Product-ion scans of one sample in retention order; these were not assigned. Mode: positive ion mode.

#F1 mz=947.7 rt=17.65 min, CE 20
#Product m/z	relative abundance
269.0	0.45
433.0	0.46
501.0	0.14
515.0	1.00
516.0	0.13
597.0	0.33
679.0	0.34
747.0	0.14
761.0	0.19
843.0	0.26

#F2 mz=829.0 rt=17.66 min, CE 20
#Product m/z	relative abundance
255.0	0.08
269.0	0.47
351.0	0.20
419.0	0.42
433.0	0.77
434.0	0.11
501.0	0.69
515.0	1.00
516.0	0.14
583.0	0.20
597.0	0.19
665.0	0.46
679.0	0.25
747.0	0.16
829.0	0.63

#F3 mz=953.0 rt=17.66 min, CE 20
#Product m/z	relative abundance
269.0	0.33
433.0	0.53
501.0	0.15
515.0	1.00
516.0	0.18
597.0	0.41
665.0	0.14
679.0	0.36
761.0	0.23
843.0	0.24
925.0	0.14

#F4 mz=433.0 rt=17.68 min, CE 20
#Product m/z	relative abundance
105.0	1.00
106.0	0.02
187.0	0.57
188.0	0.03
269.0	0.64
270.0	0.04

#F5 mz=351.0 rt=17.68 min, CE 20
#Product m/z	relative abundance
105.0	1.00
106.0	0.02
187.0	0.38
269.0	0.20

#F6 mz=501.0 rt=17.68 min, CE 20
#Product m/z	relative abundance
91.0	0.04
105.0	0.68
173.0	0.14
187.0	0.79
188.0	0.03
255.0	0.47
256.0	0.03
269.0	1.00
270.0	0.07
337.0	0.09
351.0	0.11
419.0	0.36
420.0	0.05
433.0	0.19
434.0	0.03
501.0	0.06

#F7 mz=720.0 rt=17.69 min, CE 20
#Product m/z	relative abundance
105.0	0.08
187.0	0.17
269.0	1.00
270.0	0.08
271.0	0.02
351.0	0.15
433.0	0.84
434.0	0.10
435.0	0.02
515.0	0.97
516.0	0.15
517.0	0.04
597.0	0.29
598.0	0.05
679.0	0.20
680.0	0.04

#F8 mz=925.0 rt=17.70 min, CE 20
#Product m/z	relative abundance
269.0	0.18
351.0	0.05
433.0	0.55
434.0	0.07
515.0	1.00
516.0	0.13
517.0	0.04
597.0	0.55
598.0	0.09
679.0	0.39
680.0	0.07
761.0	0.32
762.0	0.09
763.0	0.03
843.0	0.26
844.0	0.06
845.0	0.02
925.0	0.41

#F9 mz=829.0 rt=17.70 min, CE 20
#Product m/z	relative abundance
255.0	0.10
269.0	0.44
351.0	0.13
419.0	0.26
433.0	0.86
434.0	0.07
501.0	0.56
502.0	0.07
515.0	1.00
516.0	0.13
583.0	0.17
597.0	0.17
665.0	0.36
679.0	0.20
747.0	0.12
829.0	0.50

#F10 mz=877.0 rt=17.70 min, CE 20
#Product m/z	relative abundance
269.0	0.52
351.0	0.12
419.0	0.17
433.0	0.71
501.0	0.25
515.0	1.00
516.0	0.18
583.0	0.17
597.0	0.41
665.0	0.15
679.0	0.26
747.0	0.13
761.0	0.24
829.0	0.15
843.0	0.17

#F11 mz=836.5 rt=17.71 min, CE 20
#Product m/z	relative abundance
187.0	0.09
269.0	0.49
270.0	0.06
351.0	0.11
419.0	0.12
433.0	0.76
434.0	0.08
501.0	0.31
515.0	1.00
516.0	0.14
583.0	0.10
597.0	0.30
665.0	0.14
679.0	0.27
680.0	0.07
747.0	0.07
761.0	0.14
829.0	0.14

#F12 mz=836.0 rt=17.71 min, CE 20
#Product m/z	relative abundance
269.0	0.71
351.0	0.16
419.0	0.20
433.0	0.91
434.0	0.12
501.0	0.31
502.0	0.07
515.0	1.00
516.0	0.21
583.0	0.13
597.0	0.40
665.0	0.22
679.0	0.31
680.0	0.09
747.0	0.12
761.0	0.18
829.0	0.19

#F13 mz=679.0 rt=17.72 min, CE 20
#Product m/z	relative abundance
105.0	0.07
187.0	0.14
269.0	1.00
270.0	0.07
351.0	0.16
433.0	0.59
434.0	0.07
515.0	0.81
516.0	0.12
517.0	0.03
597.0	0.15
598.0	0.02
679.0	0.24

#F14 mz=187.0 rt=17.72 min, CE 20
#Product m/z	relative abundance
105.0	1.00
106.0	0.03

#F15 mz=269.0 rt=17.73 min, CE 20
#Product m/z	relative abundance
105.0	1.00
106.0	0.02
187.0	0.09

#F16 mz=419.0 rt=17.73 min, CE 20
#Product m/z	relative abundance
91.0	0.11
105.0	1.00
106.0	0.02
173.0	0.11
187.0	0.50
255.0	0.29
269.0	0.45
270.0	0.03

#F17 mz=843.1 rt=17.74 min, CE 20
#Product m/z	relative abundance
187.0	0.03
269.0	0.21
270.0	0.02
351.0	0.08
433.0	0.49
434.0	0.06
515.0	1.00
516.0	0.13
517.0	0.03
597.0	0.20
598.0	0.03
679.0	0.36
680.0	0.07
681.0	0.02
761.0	0.11
762.0	0.02
843.0	0.36

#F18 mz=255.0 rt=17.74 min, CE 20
#Product m/z	relative abundance
91.0	0.25
105.0	1.00
173.0	0.05
187.0	0.05

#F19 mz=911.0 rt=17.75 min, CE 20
#Product m/z	relative abundance
269.0	0.49
419.0	0.24
433.0	0.72
501.0	0.53
515.0	1.00
516.0	0.21
583.0	0.51
597.0	0.44
665.0	0.20
679.0	0.39
747.0	0.31
829.0	0.27
911.0	0.52

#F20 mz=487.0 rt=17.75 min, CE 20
#Product m/z	relative abundance
105.0	0.75
187.0	0.62
255.0	0.59
269.0	1.00

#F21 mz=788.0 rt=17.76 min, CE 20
#Product m/z	relative abundance
269.0	0.99
351.0	0.21
419.0	0.22
433.0	0.89
434.0	0.17
501.0	0.26
515.0	1.00
583.0	0.14
597.0	0.30
679.0	0.20
761.0	0.22

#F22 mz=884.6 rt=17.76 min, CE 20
#Product m/z	relative abundance
269.0	0.37
351.0	0.07
433.0	0.53
434.0	0.06
515.0	1.00
516.0	0.16
597.0	0.42
598.0	0.07
679.0	0.32
680.0	0.06
761.0	0.24
843.0	0.20

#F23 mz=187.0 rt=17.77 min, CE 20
#Product m/z	relative abundance
105.0	1.00
106.0	0.02

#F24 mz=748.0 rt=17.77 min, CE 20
#Product m/z	relative abundance
105.0	0.06
187.0	0.10
255.0	0.20
269.0	1.00
270.0	0.08
337.0	0.05
351.0	0.17
419.0	0.39
420.0	0.06
433.0	0.75
434.0	0.11
501.0	0.43
502.0	0.07
515.0	0.52
516.0	0.09
583.0	0.46
584.0	0.07
597.0	0.32
665.0	0.17
748.0	0.06

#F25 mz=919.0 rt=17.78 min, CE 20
#Product m/z	relative abundance
269.0	0.38
351.0	0.09
419.0	0.08
433.0	0.52
434.0	0.08
501.0	0.18
515.0	1.00
516.0	0.10
583.0	0.10
597.0	0.38
665.0	0.09
679.0	0.34
680.0	0.07
761.0	0.19
829.0	0.12
843.0	0.27
911.0	0.09

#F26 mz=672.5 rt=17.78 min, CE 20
#Product m/z	relative abundance
105.0	0.11
187.0	0.21
255.0	0.14
269.0	1.00
270.0	0.06
351.0	0.16
419.0	0.17
433.0	0.62
434.0	0.08
501.0	0.20
515.0	0.49
516.0	0.07
583.0	0.06
597.0	0.10
665.0	0.08

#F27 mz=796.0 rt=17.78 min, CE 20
#Product m/z	relative abundance
187.0	0.11
269.0	0.72
270.0	0.08
351.0	0.16
419.0	0.19
433.0	0.76
434.0	0.08
501.0	0.30
515.0	1.00
516.0	0.13
583.0	0.13
597.0	0.36
665.0	0.12
679.0	0.26
747.0	0.13
761.0	0.12

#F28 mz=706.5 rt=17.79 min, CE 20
#Product m/z	relative abundance
105.0	0.10
187.0	0.26
255.0	0.12
269.0	1.00
351.0	0.13
419.0	0.16
433.0	0.44
501.0	0.21
515.0	0.51
583.0	0.10
597.0	0.16

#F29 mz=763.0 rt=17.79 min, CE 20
#Product m/z	relative abundance
105.0	0.05
187.0	0.09
269.0	0.82
270.0	0.06
351.0	0.17
352.0	0.02
433.0	1.00
434.0	0.13
435.0	0.03
515.0	0.90
516.0	0.13
517.0	0.04
597.0	0.57
598.0	0.11
599.0	0.03
679.0	0.21
680.0	0.06
761.0	0.25

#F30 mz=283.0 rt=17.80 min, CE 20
#Product m/z	relative abundance
105.0	1.00

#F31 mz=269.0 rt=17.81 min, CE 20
#Product m/z	relative abundance
105.0	1.00
106.0	0.02
187.0	0.10

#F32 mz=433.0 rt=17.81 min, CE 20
#Product m/z	relative abundance
105.0	1.00
106.0	0.02
187.0	0.56
188.0	0.03
269.0	0.64
270.0	0.04

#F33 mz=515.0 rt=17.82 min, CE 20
#Product m/z	relative abundance
105.0	0.44
187.0	0.72
188.0	0.03
269.0	1.00
270.0	0.06
351.0	0.10
433.0	0.34
434.0	0.04
515.0	0.09

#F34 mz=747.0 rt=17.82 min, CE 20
#Product m/z	relative abundance
187.0	0.12
255.0	0.26
269.0	1.00
270.0	0.11
351.0	0.21
419.0	0.55
433.0	0.84
434.0	0.12
501.0	0.52
502.0	0.07
515.0	0.61
583.0	0.52
584.0	0.07
597.0	0.32
665.0	0.18
679.0	0.10
747.0	0.30

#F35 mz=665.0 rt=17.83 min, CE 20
#Product m/z	relative abundance
105.0	0.06
187.0	0.13
255.0	0.20
269.0	1.00
270.0	0.06
337.0	0.04
351.0	0.14
419.0	0.25
433.0	0.35
434.0	0.04
501.0	0.51
502.0	0.07
515.0	0.43
516.0	0.07
583.0	0.11
665.0	0.18

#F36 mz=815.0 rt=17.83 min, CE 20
#Product m/z	relative abundance
269.0	0.68
433.0	0.75
501.0	0.36
515.0	1.00

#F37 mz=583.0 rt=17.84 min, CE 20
#Product m/z	relative abundance
105.0	0.17
173.0	0.03
187.0	0.33
255.0	0.35
269.0	1.00
270.0	0.08
351.0	0.07
419.0	0.32
420.0	0.04
433.0	0.29
434.0	0.04
501.0	0.31
502.0	0.04
515.0	0.11
583.0	0.05

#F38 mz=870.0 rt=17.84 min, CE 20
#Product m/z	relative abundance
269.0	0.66
433.0	0.65
501.0	0.31
515.0	1.00
597.0	0.46
679.0	0.25
843.0	0.23

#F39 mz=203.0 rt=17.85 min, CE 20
#Product m/z	relative abundance
105.0	1.00

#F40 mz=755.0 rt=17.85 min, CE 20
#Product m/z	relative abundance
105.0	0.06
187.0	0.15
255.0	0.09
269.0	1.00
270.0	0.06
351.0	0.17
419.0	0.14
433.0	0.69
434.0	0.09
501.0	0.28
515.0	0.92
516.0	0.11
583.0	0.09
597.0	0.21
665.0	0.15
679.0	0.14
747.0	0.06

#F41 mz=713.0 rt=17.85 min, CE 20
#Product m/z	relative abundance
105.0	0.06
187.0	0.17
255.0	0.12
269.0	1.00
270.0	0.09
351.0	0.16
419.0	0.18
420.0	0.06
433.0	0.76
434.0	0.06
501.0	0.28
515.0	0.74
516.0	0.11
583.0	0.11
597.0	0.18
665.0	0.09
679.0	0.11

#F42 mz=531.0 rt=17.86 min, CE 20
#Product m/z	relative abundance
105.0	0.43
121.0	0.59
187.0	0.75
203.0	0.63
255.0	0.41
269.0	0.89
285.0	1.00
449.0	0.54

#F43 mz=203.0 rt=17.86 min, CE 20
#Product m/z	relative abundance
105.0	1.00

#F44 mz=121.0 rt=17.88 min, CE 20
#Product m/z	relative abundance
81.0	1.00

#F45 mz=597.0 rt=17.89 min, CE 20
#Product m/z	relative abundance
105.0	0.14
187.0	0.31
269.0	1.00
270.0	0.06
351.0	0.06
433.0	0.43
434.0	0.05
515.0	0.35
516.0	0.05
597.0	0.06

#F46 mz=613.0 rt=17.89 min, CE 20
#Product m/z	relative abundance
187.0	0.27
203.0	0.35
269.0	0.52
285.0	1.00
449.0	0.73
531.0	0.37

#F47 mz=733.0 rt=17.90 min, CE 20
#Product m/z	relative abundance
269.0	1.00
433.0	0.56
515.0	0.61

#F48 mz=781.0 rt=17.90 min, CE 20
#Product m/z	relative abundance
269.0	0.99
433.0	0.86
501.0	0.37
515.0	1.00
597.0	0.35

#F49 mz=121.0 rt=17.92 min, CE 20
#Product m/z	relative abundance
81.0	1.00

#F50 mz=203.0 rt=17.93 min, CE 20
#Product m/z	relative abundance
105.0	1.00
121.0	0.37

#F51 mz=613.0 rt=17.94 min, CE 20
#Product m/z	relative abundance
121.0	0.21
187.0	0.14
203.0	0.22
269.0	0.38
285.0	1.00
286.0	0.09
367.0	0.11
433.0	0.13
449.0	0.58
450.0	0.09
515.0	0.12
531.0	0.30

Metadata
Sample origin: Homo sapiens
MS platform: Bruker Impact II QqTOF
Method: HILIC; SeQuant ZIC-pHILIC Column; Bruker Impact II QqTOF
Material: serum
Clinical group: compensated NAFLD-related cirrhosis
This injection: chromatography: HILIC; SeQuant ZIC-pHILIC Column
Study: Cirrhosis-related metabolomics study
